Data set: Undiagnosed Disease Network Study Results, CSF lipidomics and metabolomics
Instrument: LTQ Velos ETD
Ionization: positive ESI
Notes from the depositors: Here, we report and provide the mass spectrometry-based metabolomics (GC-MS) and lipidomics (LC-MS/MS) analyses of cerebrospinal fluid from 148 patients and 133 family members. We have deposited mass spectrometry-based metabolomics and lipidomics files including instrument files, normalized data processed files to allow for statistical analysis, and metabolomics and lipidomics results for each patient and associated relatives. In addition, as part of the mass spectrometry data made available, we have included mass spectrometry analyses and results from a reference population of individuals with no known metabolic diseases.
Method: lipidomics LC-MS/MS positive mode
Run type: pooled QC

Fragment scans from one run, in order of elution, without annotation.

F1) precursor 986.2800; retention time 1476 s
peak_mz: 267.036, 269.013, 281.055, 282.084, 283.061, 284.044, 285.027, 299.120, 301.085, 341.045, 342.048, 343.025, 344.033, 345.030, 355.093, 356.152, 357.082, 358.089, 359.091, 429.162, 430.141, 431.100, 432.096, 433.089, 434.108, 503.139, 504.167, 505.163, 506.156, 507.131, 508.124, 509.136, 967.606, 968.342, 969.266, 986.287
rel_int: 1, 2, 7, 5, 9, 4, 3, 1, 1, 2, 2, 4, 2, 2, 3, 4, 6, 4, 3, 4, 7, 13, 12, 9, 3, 2, 4, 10, 9, 9, 4, 1, 1, 4, 2, 100

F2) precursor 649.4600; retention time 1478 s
peak_mz: 147.117, 189.164, 347.178, 348.181, 385.230, 386.233, 403.240, 404.244, 441.293, 442.296, 443.299, 592.401, 593.404, 649.467
rel_int: 1, 1, 4, 4, 1, 2, 1, 2, 8, 18, 5, 5, 3, 100

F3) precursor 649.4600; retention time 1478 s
peak_mz: 347.187, 348.239, 385.251, 386.274, 441.375, 442.315, 443.303, 591.573, 592.418, 593.418
rel_int: 4, 4, 6, 9, 50, 100, 14, 5, 37, 9

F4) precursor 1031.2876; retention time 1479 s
peak_mz: 947.847, 983.820, 999.776, 1001.135, 1013.874, 1014.589, 1015.922
rel_int: 5, 26, 100, 5, 8, 11, 32

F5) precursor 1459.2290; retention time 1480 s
peak_mz: 1234.229, 1235.098, 1248.115, 1248.997, 1262.459, 1263.204, 1322.529, 1323.156, 1334.885, 1336.140, 1337.191, 1351.923, 1353.007, 1401.478, 1402.425, 1410.602, 1411.245, 1425.054, 1427.188, 1443.124
rel_int: 4, 7, 7, 32, 8, 17, 6, 16, 5, 21, 100, 5, 26, 4, 14, 5, 23, 53, 8, 15

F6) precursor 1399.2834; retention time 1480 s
peak_mz: 1101.025, 1115.196, 1175.170, 1188.369, 1189.203, 1262.353, 1263.098, 1275.286, 1276.357, 1277.148, 1292.490, 1293.165, 1350.462, 1351.130, 1365.240, 1367.140, 1383.292, 1399.268
rel_int: 7, 5, 10, 6, 25, 5, 24, 6, 28, 100, 11, 24, 5, 22, 18, 5, 7, 7

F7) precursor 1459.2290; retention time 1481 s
peak_mz: 1174.020, 1233.947, 1246.966, 1248.028, 1261.252, 1262.108, 1322.011, 1335.018, 1336.054, 1351.250, 1352.039, 1401.351, 1409.883, 1423.994, 1426.268, 1442.179
rel_int: 7, 6, 5, 25, 4, 15, 20, 14, 100, 5, 23, 4, 20, 39, 9, 9

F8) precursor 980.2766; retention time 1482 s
peak_mz: 147.066, 149.045, 207.033, 221.085, 225.043, 239.095, 266.999, 281.051, 285.010, 295.103, 299.062, 326.966, 341.018, 344.977, 355.070, 359.029, 400.985, 415.037, 429.089, 475.003
rel_int: 26, 52, 23, 80, 39, 17, 19, 100, 18, 5, 48, 12, 89, 10, 74, 46, 17, 39, 21, 8

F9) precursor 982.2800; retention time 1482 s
peak_mz: 147.066, 149.045, 207.032, 221.084, 222.085, 223.081, 225.043, 226.044, 227.040, 239.095, 266.999, 281.051, 282.052, 283.049, 285.010, 299.062, 300.063, 301.059, 326.965, 341.018, 342.018, 343.016, 344.979, 355.070, 356.071, 357.067, 359.029, 360.030, 361.027, 400.988, 402.983, 415.037, 416.036, 417.033, 429.092, 430.092
rel_int: 32, 73, 29, 93, 18, 15, 40, 9, 6, 20, 18, 100, 32, 27, 16, 44, 11, 12, 11, 85, 32, 37, 10, 67, 29, 30, 41, 19, 18, 11, 10, 30, 12, 15, 12, 8

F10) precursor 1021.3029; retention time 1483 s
peak_mz: 297.948, 587.461, 661.497, 663.643, 664.717, 762.983, 788.634, 879.058, 899.070, 935.426, 963.846, 982.609, 983.754, 984.570, 993.708, 994.638, 996.513, 1002.643, 1003.851, 1006.473
rel_int: 28, 10, 34, 60, 20, 33, 42, 11, 31, 24, 48, 23, 10, 70, 16, 13, 33, 12, 100, 21

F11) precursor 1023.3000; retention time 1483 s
peak_mz: 259.193, 345.760, 353.365, 428.973, 726.521, 836.522, 837.802, 919.422, 928.822, 942.601, 963.032, 963.702, 965.046, 982.757, 987.739, 990.742, 992.912, 994.596, 995.609, 998.473, 999.632, 1004.883, 1006.418, 1009.718
rel_int: 42, 76, 70, 37, 28, 54, 15, 38, 36, 81, 100, 88, 25, 69, 60, 22, 49, 34, 40, 28, 23, 32, 89, 37

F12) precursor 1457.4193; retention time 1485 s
peak_mz: 324.928, 340.944, 341.945, 342.877, 355.107, 356.159, 357.052, 415.046, 429.076, 430.056, 431.036, 447.142, 503.094, 504.132, 505.109, 579.042, 1171.378, 1201.402, 1232.847, 1247.003, 1261.168, 1320.940, 1334.989, 1350.872, 1392.777, 1406.706, 1408.292, 1409.239, 1423.081, 1425.085, 1441.308
rel_int: 5, 15, 4, 8, 39, 8, 10, 10, 47, 25, 10, 4, 24, 8, 16, 4, 5, 5, 7, 22, 13, 4, 54, 10, 16, 10, 74, 100, 67, 5, 8
